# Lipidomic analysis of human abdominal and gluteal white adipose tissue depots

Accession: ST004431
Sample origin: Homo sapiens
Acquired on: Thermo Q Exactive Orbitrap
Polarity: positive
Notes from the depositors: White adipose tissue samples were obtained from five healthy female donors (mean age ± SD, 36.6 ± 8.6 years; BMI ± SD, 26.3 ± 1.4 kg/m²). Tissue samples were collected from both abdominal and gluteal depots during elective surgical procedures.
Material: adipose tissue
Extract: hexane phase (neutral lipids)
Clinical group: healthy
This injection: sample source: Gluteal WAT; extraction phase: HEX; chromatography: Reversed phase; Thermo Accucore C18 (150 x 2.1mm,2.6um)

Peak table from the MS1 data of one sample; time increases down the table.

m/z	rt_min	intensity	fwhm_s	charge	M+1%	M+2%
384.2080	24.94	2.9e5	182	-	-	-
431.9181	24.94	1.3e5	142	-	-	-
740.6398	24.94	1.1e5	22	-	-	-
905.7599	24.98	7.0e5	416	-	-	-
995.8413	24.98	2.8e5	11	1	75	-
878.7383	24.98	2.3e5	515	-	-	-
852.7150	24.98	2.2e5	355	-	-	-
826.6995	24.98	1.7e5	334	-	-	-
1003.9469	24.98	1.6e5	11	-	-	-
924.7530	24.98	1.2e5	109	-	-	-
452.2346	24.98	1.1e5	117	-	-	-
1019.8989	25.03	9.0e5	16	1	69	26
436.3428	25.03	5.1e5	214	1	33	-
1005.8845	25.03	3.4e5	16	-	-	-
897.7310	25.03	2.7e5	392	1	64	-
1069.0279	25.03	2.6e5	14	1	76	-
1185.0773	25.03	1.4e5	22	1	89	-
439.8728	25.03	1.1e5	19	-	-	-
343.1318	25.12	2.1e5	264	-	-	-
929.7949	25.16	1.0e6	16	1	63	25
970.9169	25.16	3.8e5	16	-	-	-
1159.0590	25.16	3.0e5	22	1	70	-
607.5672	25.16	2.5e5	11	-	-	-
975.8715	25.16	2.1e5	11	1	92	-
922.8804	25.21	1.1e6	38	1	63	17
851.7126	25.21	4.2e5	379	-	-	-
927.8351	25.21	3.8e5	41	-	-	-
1043.0127	25.21	2.3e5	11	-	-	-
1164.0143	25.21	1.5e5	14	-	-	-
383.2046	25.25	1.4e6	187	-	-	-
877.7286	25.25	3.7e5	392	-	-	-
969.8258	25.25	2.2e5	11	-	-	-
637.5616	25.25	1.2e5	366	-	-	-
773.2760	25.25	8.9e4	16	-	-	-
358.2010	25.30	1.4e5	174	-	-	-
479.2625	25.30	1.1e5	22	-	-	-
285.2428	25.35	1.5e5	512	-	-	-
493.1230	25.35	1.2e5	120	-	-	-
502.4111	25.35	1.1e5	33	-	-	-
651.3364	25.35	1.0e5	107	-	-	-
615.4875	25.35	9.5e4	19	-	-	-
920.8623	25.39	4.1e5	14	1	59	-
1061.8690	25.39	2.3e5	11	-	-	-
925.8126	25.39	1.6e5	27	-	-	-
1133.0446	25.39	1.4e5	14	-	-	-
328.3578	25.39	1.1e5	450	-	-	-
754.6545	25.39	1.0e5	57	-	-	-
333.3002	25.39	8.7e4	16	-	-	-
1019.8980	25.44	9.7e5	16	1	67	27
932.9023	25.44	2.3e5	11	-	-	-
1028.9570	25.44	1.6e5	14	-	-	-
283.2269	25.44	9.6e4	30	-	-	-
530.4065	25.44	8.5e4	27	-	-	-
972.9332	25.48	1.1e6	16	1	66	21
977.8879	25.48	6.2e5	14	1	65	-
950.8602	25.48	1.3e5	16	-	-	-
592.5418	25.53	8.9e4	49	-	-	-
866.8552	25.57	5.4e5	19	1	61	-
871.8103	25.57	3.6e5	19	1	68	-
772.5431	25.57	9.3e4	68	-	-	-
359.8593	25.62	9.5e4	19	-	-	-
983.8420	25.66	8.8e5	16	1	67	26
1035.8630	25.66	1.5e5	19	-	-	-
867.7424	25.66	1.0e5	200	-	-	-
464.3749	25.66	9.7e4	103	-	-	-
828.8106	25.71	1.3e5	106	-	-	-
750.7946	25.71	1.2e5	123	-	-	-
866.7785	25.71	9.6e4	44	-	-	-
655.5721	25.71	8.6e4	13	-	-	-
780.6709	25.71	8.6e4	19	-	-	-
919.8903	25.76	1.8e5	11	-	-	-
582.5103	25.76	1.1e5	462	-	-	-
1007.8996	25.80	8.0e5	16	1	70	26
1043.9792	25.80	1.8e5	11	-	-	-
921.7298	25.80	9.9e4	16	-	-	-
751.6291	25.80	9.2e4	24	-	-	-
694.8338	25.80	8.7e4	60	-	-	-
648.4640	25.80	8.4e4	36	-	-	-
951.8731	25.84	1.1e6	22	1	66	21
879.7428	25.89	1.3e6	411	-	-	-
827.7108	25.89	3.4e5	379	1	61	-
895.7150	25.89	1.8e5	408	1	55	-
869.6991	25.89	1.2e5	96	-	-	-
858.7592	25.89	1.1e5	41	-	-	-
871.7602	25.89	9.9e4	68	-	-	-
352.2469	25.94	9.3e4	58	-	-	-
502.4117	25.98	9.0e4	22	-	-	-
615.4875	25.98	8.8e4	19	-	-	-
941.8530	26.03	9.5e5	25	1	72	27
981.8840	26.03	6.4e5	16	1	69	24
950.9121	26.03	2.2e5	41	1	60	-
957.8273	26.03	1.2e5	17	-	-	-
553.4156	26.03	7.7e4	28	-	-	-
920.9022	26.07	1.1e6	17	1	68	22
925.8570	26.07	7.2e5	17	1	74	20
903.7454	26.07	2.1e5	352	-	-	-
698.5940	26.07	9.9e4	60	-	-	-
572.4893	26.07	8.0e4	49	-	-	-
1037.8894	26.17	2.7e5	14	-	-	-
479.2628	26.17	9.5e4	106	-	-	-
1042.9753	26.21	3.6e5	14	1	69	-
301.9007	26.21	1.1e5	453	-	-	-
450.3588	26.21	1.1e5	28	-	-	-
684.8041	26.21	9.9e4	136	-	-	-
267.1587	26.21	8.9e4	25	-	-	-
686.4404	26.21	8.1e4	27	-	-	-
255.1597	26.21	8.0e4	28	-	-	-
500.3956	26.21	7.7e4	22	-	-	-
502.3750	26.26	9.0e4	30	-	-	-
507.8605	26.26	6.8e4	27	-	-	-
751.6295	26.30	8.6e4	41	-	-	-
454.2937	26.30	8.4e4	41	-	-	-
894.8872	26.35	1.9e5	14	1	63	-
899.8414	26.35	1.5e5	11	-	-	-
474.3800	26.35	8.7e4	33	-	-	-
363.9304	26.40	8.2e4	19	-	-	-
340.9293	26.40	7.6e4	14	-	-	-
1011.8738	26.44	2.5e5	16	1	73	-
655.5715	26.44	8.6e4	33	-	-	-
1030.9758	26.53	2.4e5	14	1	63	-
974.9494	26.62	4.9e5	16	1	64	-
979.9042	26.62	3.4e5	13	1	64	-
257.0999	26.67	1.0e5	459	-	-	-
964.9279	26.71	5.8e5	22	1	59	22
969.8843	26.71	2.4e5	22	1	62	-
700.2553	26.71	1.7e5	546	-	-	-
337.2353	26.71	8.6e4	57	-	-	-
855.8307	26.76	5.4e5	16	1	62	-
363.3111	26.76	7.8e4	27	-	-	-
948.9333	26.80	4.8e5	14	1	72	-
1004.9589	26.80	3.6e5	16	1	71	-
953.8880	26.80	2.9e5	14	-	-	-
1151.1062	26.80	1.5e5	11	-	-	-
1044.9911	26.85	1.0e6	13	1	71	29
663.4547	26.85	7.8e5	646	1	50	13
1049.9464	26.85	3.5e5	13	-	-	-
684.2040	26.85	3.4e5	589	1	66	52
647.4599	26.85	2.2e5	507	-	-	-
611.1859	26.85	2.1e5	546	-	-	-
257.1903	26.85	1.8e5	565	-	-	-
626.2367	26.85	1.7e5	509	-	-	-
772.2747	26.85	1.4e5	507	1	69	-
571.4615	26.85	1.3e5	475	-	-	-
601.5214	26.85	1.1e5	391	-	-	-
764.6776	26.85	8.0e4	19	-	-	-
452.3226	26.90	8.0e5	652	-	-	-
280.1628	26.90	3.5e5	515	-	-	-
699.2568	26.90	2.4e5	568	-	-	-
433.3319	26.90	1.8e5	523	-	-	-
312.3265	26.90	1.7e5	578	-	-	-
537.5368	26.90	1.5e5	360	-	-	-
612.1836	26.90	1.4e5	528	-	-	-
450.3585	26.90	1.1e5	94	-	-	-
476.3300	26.90	1.0e5	157	-	-	-
530.4066	26.90	9.7e4	270	-	-	-
711.5977	26.90	9.4e4	30	-	-	-
858.7591	26.90	9.4e4	85	-	-	-
701.2553	26.90	8.6e4	72	-	-	-
453.3987	26.90	8.4e4	161	-	-	-
927.8208	26.90	7.9e4	35	-	-	-
282.2796	26.94	8.9e4	134	-	-	-
565.5680	26.98	2.2e5	403	1	43	-
263.0819	26.98	1.1e5	203	-	-	-
699.5971	26.98	8.5e4	29	-	-	-
419.3162	27.03	7.7e5	523	1	29	-
698.2561	27.03	3.6e5	560	-	-	-
256.2638	27.03	1.8e5	552	-	-	-
255.1595	27.03	1.1e5	193	-	-	-
415.1065	27.03	9.0e4	59	-	-	-
1018.9752	27.08	1.0e6	13	1	69	28
548.5049	27.08	8.0e5	420	1	40	-
1023.9303	27.08	3.4e5	13	1	77	-
475.4156	27.08	7.9e4	24	-	-	-
638.3096	27.08	7.5e4	21	-	-	-
330.0089	27.12	1.8e5	480	-	-	-
289.2741	27.12	1.3e5	499	-	-	-
287.2221	27.12	1.1e5	418	-	-	-
648.4635	27.12	1.1e5	225	-	-	-
291.8719	27.16	9.9e4	185	-	-	-
929.8366	27.16	9.4e4	72	-	-	-
264.8530	27.16	8.3e4	16	-	-	-
558.5110	27.16	7.0e4	16	-	-	-
610.1853	27.21	3.6e5	570	-	-	-
447.3475	27.21	3.3e5	520	-	-	-
313.0976	27.21	1.7e5	544	-	-	-
475.3105	27.21	1.1e5	371	-	-	-
502.4113	27.21	1.0e5	262	-	-	-
572.4892	27.21	8.4e4	48	-	-	-
924.7505	27.21	7.6e4	19	-	-	-
764.6775	27.21	7.3e4	11	-	-	-
422.3270	27.25	2.1e5	368	-	-	-
275.2585	27.25	2.0e5	517	-	-	-
267.2322	27.25	1.2e5	461	-	-	-
871.7599	27.25	9.7e4	59	-	-	-
593.5991	27.25	9.2e4	62	-	-	-
371.1017	27.25	8.9e4	97	-	-	-
269.1750	27.25	7.0e4	19	-	-	-
252.9976	27.30	2.2e5	515	-	-	-
370.1289	27.30	2.2e5	570	-	-	-
992.9589	27.30	1.7e5	16	1	64	-
283.8402	27.30	7.6e4	43	-	-	-
418.2441	27.34	1.3e6	644	-	-	-
624.2373	27.34	4.0e5	568	1	61	-
523.4733	27.34	1.3e5	415	-	-	-
359.8593	27.34	1.2e5	270	-	-	-
801.6952	27.34	9.6e4	83	-	-	-
557.4461	27.34	8.9e4	62	-	-	-
446.2755	27.39	1.4e6	649	-	-	-
853.7268	27.39	9.0e5	392	1	60	-
1073.0225	27.39	3.4e5	11	1	73	-
363.2533	27.39	1.6e5	467	-	-	-
550.4923	27.39	9.7e4	102	-	-	-
258.1365	27.39	8.9e4	137	-	-	-
846.4858	27.39	8.9e4	43	-	-	-
281.8431	27.39	8.7e4	77	-	-	-
830.7300	27.39	8.3e4	24	-	-	-
417.8181	27.39	8.2e4	13	-	-	-
670.5630	27.39	7.9e4	56	-	-	-
475.4153	27.39	7.8e4	16	-	-	-
459.3029	27.43	1.2e5	404	-	-	-
332.8403	27.43	9.1e4	173	-	-	-
869.6986	27.43	8.7e4	27	-	-	-
438.3797	27.47	6.0e5	652	-	-	-
363.1721	27.47	1.0e5	314	-	-	-
340.9293	27.47	9.7e4	45	-	-	-
266.8500	27.47	8.4e4	37	-	-	-
933.7939	27.47	8.1e4	32	-	-	-
371.3162	27.52	1.1e6	523	-	-	-
388.3428	27.52	1.6e5	552	-	-	-
376.2700	27.52	1.5e5	453	-	-	-
404.3013	27.52	1.1e5	396	-	-	-
369.1256	27.56	9.2e5	520	-	-	-
273.1853	27.56	2.9e5	512	-	-	-
1047.0069	27.56	2.4e5	13	1	74	-
252.0505	27.56	1.2e5	431	-	-	-
337.2739	27.56	1.0e5	118	-	-	-
497.4252	27.56	1.0e5	209	-	-	-
478.1790	27.56	1.0e5	176	-	-	-
334.8373	27.56	9.4e4	168	-	-	-
255.1959	27.56	8.1e4	64	-	-	-
500.3955	27.56	7.6e4	21	-	-	-
336.3111	27.61	1.4e5	477	-	-	-
552.1979	27.61	1.1e5	445	-	-	-
889.7696	27.61	8.0e4	35	-	-	-
303.1583	27.61	7.0e4	16	-	-	-
637.3061	27.65	2.1e5	515	-	-	-
935.8062	27.65	9.6e4	107	-	-	-
474.3798	27.65	8.4e4	53	-	-	-
576.5079	27.65	8.3e4	85	-	-	-
767.6968	27.65	8.3e4	61	-	-	-
832.2417	27.65	7.6e4	37	-	-	-
284.2952	27.70	4.4e5	552	-	-	-
411.1727	27.70	1.7e5	525	-	-	-
651.8678	27.70	7.9e4	21	-	-	-
646.3809	27.74	3.8e5	644	-	-	-
256.8211	27.74	9.5e4	83	-	-	-
627.5404	27.74	8.3e4	29	-	-	-
924.7524	27.74	8.1e4	69	-	-	-
251.0471	27.79	7.6e5	568	-	-	-
328.0818	27.79	3.4e5	515	-	-	-
658.5107	27.79	1.8e5	507	-	-	-
760.2215	27.83	1.5e5	507	-	-	-
315.2534	27.83	1.2e5	469	-	-	-
429.8440	27.83	1.1e5	412	-	-	-
377.3269	27.83	1.0e5	442	-	-	-
550.2187	27.83	8.9e4	152	-	-	-
300.2173	27.83	8.4e4	64	-	-	-
531.4092	27.83	7.9e4	27	-	-	-
668.5473	27.83	7.6e4	40	-	-	-
584.5259	27.87	3.5e5	594	-	-	-
251.0006	27.87	3.2e5	512	-	-	-
452.3954	27.87	3.1e5	602	-	-	-
372.3198	27.87	2.7e5	528	-	-	-
453.3261	27.87	2.2e5	599	-	-	-
699.5974	27.87	8.0e4	24	-	-	-
284.9617	27.92	3.4e5	412	-	-	-
654.3329	27.92	2.7e5	528	1	40	-
277.1287	27.92	2.2e5	576	-	-	-
265.2166	27.92	1.7e5	528	-	-	-
586.5420	27.92	1.5e5	562	-	-	-
541.4513	27.92	9.0e4	21	-	-	-
861.7758	27.92	8.4e4	19	-	-	-
638.3099	27.92	8.4e4	51	-	-	-
464.3749	27.92	8.3e4	46	-	-	-
389.2692	27.92	7.0e4	48	-	-	-
274.8817	27.96	1.3e5	401	-	-	-
340.2934	27.96	1.0e5	388	-	-	-
684.5782	27.96	8.7e4	40	-	-	-
264.8529	27.96	8.5e4	67	-	-	-
417.8183	28.01	7.5e4	51	-	-	-
289.1783	28.01	7.3e4	24	-	-	-
482.4060	28.05	5.3e5	639	-	-	-
502.3749	28.05	8.6e4	40	-	-	-
371.3269	28.05	7.1e4	35	-	-	-
267.1724	28.14	1.9e5	525	-	-	-
558.5105	28.14	7.7e4	40	-	-	-
303.1582	28.14	7.0e4	22	-	-	-
619.3529	28.23	9.8e4	301	-	-	-
507.8605	28.23	8.0e4	22	-	-	-
556.4426	28.27	2.7e5	591	-	-	-
460.3641	28.27	1.2e5	410	-	-	-
647.3845	28.32	1.6e5	450	-	-	-
497.8317	28.32	9.7e4	274	-	-	-
363.3110	28.32	9.5e4	107	-	-	-
314.2776	28.36	1.1e5	377	-	-	-
335.2212	28.36	1.0e5	326	-	-	-
572.4892	28.36	8.6e4	43	-	-	-
331.0025	28.41	5.1e5	515	-	-	-
371.3271	28.41	7.5e4	88	-	-	-
270.2147	28.50	9.1e4	264	-	-	-
266.8499	28.50	7.6e4	62	-	-	-
615.4869	28.54	1.1e5	257	-	-	-
281.2116	28.54	8.1e4	75	-	-	-
536.1665	28.59	1.9e5	488	-	-	-
427.8472	28.59	1.7e5	472	-	-	-
253.1803	28.59	1.4e5	442	-	-	-
270.2796	28.59	1.3e5	459	-	-	-
371.1017	28.59	8.9e4	125	-	-	-
502.3748	28.59	8.9e4	21	-	-	-
255.1959	28.59	8.2e4	80	-	-	-
336.2384	28.59	7.3e4	43	-	-	-
401.2181	28.63	1.4e5	467	-	-	-
450.3586	28.63	9.4e4	27	-	-	-
557.4458	28.68	9.1e4	280	-	-	-
528.4260	28.68	9.1e4	24	-	-	-
799.6802	28.68	9.0e4	59	-	-	-
896.7203	28.68	8.5e4	85	-	-	-
268.2122	28.72	1.6e5	573	-	-	-
627.5400	28.72	7.4e4	16	-	-	-
638.3096	28.72	6.8e4	27	-	-	-
314.1472	28.77	3.4e5	525	-	-	-
402.8250	28.77	1.8e5	404	-	-	-
319.2847	28.77	1.1e5	448	-	-	-
464.3747	28.81	7.5e4	27	-	-	-
522.3858	28.86	7.9e4	75	-	-	-
400.8281	28.90	1.9e5	371	-	-	-
432.2814	28.90	7.9e4	24	-	-	-
793.6753	28.90	7.8e4	51	-	-	-
289.1781	28.94	8.0e4	80	-	-	-
251.2008	28.99	3.2e5	575	-	-	-
283.2636	28.99	2.6e5	599	-	-	-
684.5784	28.99	7.9e4	29	-	-	-
337.2738	29.03	9.9e4	45	-	-	-
596.4371	29.03	9.6e4	146	-	-	-
257.1363	29.03	8.0e4	35	-	-	-
276.8788	29.08	9.2e4	134	-	-	-
358.2008	29.08	7.5e4	27	-	-	-
312.3628	29.12	6.2e5	667	-	-	-
474.3797	29.12	8.6e4	114	-	-	-
317.1154	29.12	7.6e4	16	-	-	-
613.5607	29.17	4.0e5	584	1	25	-
286.9586	29.17	3.5e5	393	-	-	-
333.3003	29.17	1.0e5	393	-	-	-
282.2796	29.17	9.2e4	51	-	-	-
280.2356	29.17	9.1e4	112	-	-	-
572.4887	29.17	8.1e4	19	-	-	-
281.2116	29.17	8.0e4	35	-	-	-
640.5860	29.21	1.7e5	528	-	-	-
846.4853	29.21	8.7e4	27	-	-	-
672.5264	29.21	7.5e4	27	-	-	-
279.1803	29.25	1.0e5	429	-	-	-
265.1803	29.30	1.7e5	552	-	-	-
267.1581	29.30	9.8e4	365	-	-	-
285.2064	29.30	9.2e4	355	-	-	-
425.1350	29.30	8.8e4	107	-	-	-
684.5785	29.30	8.5e4	56	-	-	-
468.8158	29.34	1.7e5	358	-	-	-
495.8347	29.34	1.5e5	461	-	-	-
513.4199	29.34	1.1e5	412	-	-	-
476.3299	29.34	8.3e4	67	-	-	-
627.5400	29.39	8.7e4	101	-	-	-
470.3336	29.39	8.0e4	37	-	-	-
336.2385	29.39	7.2e4	19	-	-	-
924.7506	29.43	7.7e4	32	-	-	-
286.9076	29.48	7.4e4	19	-	-	-
448.3512	29.52	1.0e5	401	-	-	-
453.3986	29.56	9.2e4	69	-	-	-
450.3584	29.56	8.2e4	19	-	-	-
293.1733	29.61	9.5e4	317	-	-	-
767.7850	29.61	7.5e4	21	-	-	-
587.5475	29.65	1.0e5	396	-	-	-
299.1471	29.65	7.6e4	32	-	-	-
259.1908	29.70	1.8e5	501	-	-	-
592.5420	29.70	1.1e5	374	-	-	-
271.1888	29.70	7.7e4	35	-	-	-
317.1152	29.70	7.5e4	24	-	-	-
420.3329	29.74	9.2e4	80	-	-	-
275.2007	29.74	8.5e4	29	-	-	-
276.8788	29.74	8.0e4	16	-	-	-
426.2187	29.79	8.4e4	64	-	-	-
378.9010	29.79	7.1e4	21	-	-	-
834.7203	29.83	9.0e4	19	-	-	-
300.2173	29.83	7.1e4	27	-	-	-
869.6986	29.87	1.0e5	168	-	-	-
889.7691	29.87	9.7e4	239	-	-	-
342.8692	29.92	3.1e5	450	-	-	-
522.3857	29.92	9.0e4	173	-	-	-
931.8526	29.92	8.2e4	21	-	-	-
352.2468	29.92	7.6e4	24	-	-	-
255.1959	29.92	7.5e4	32	-	-	-
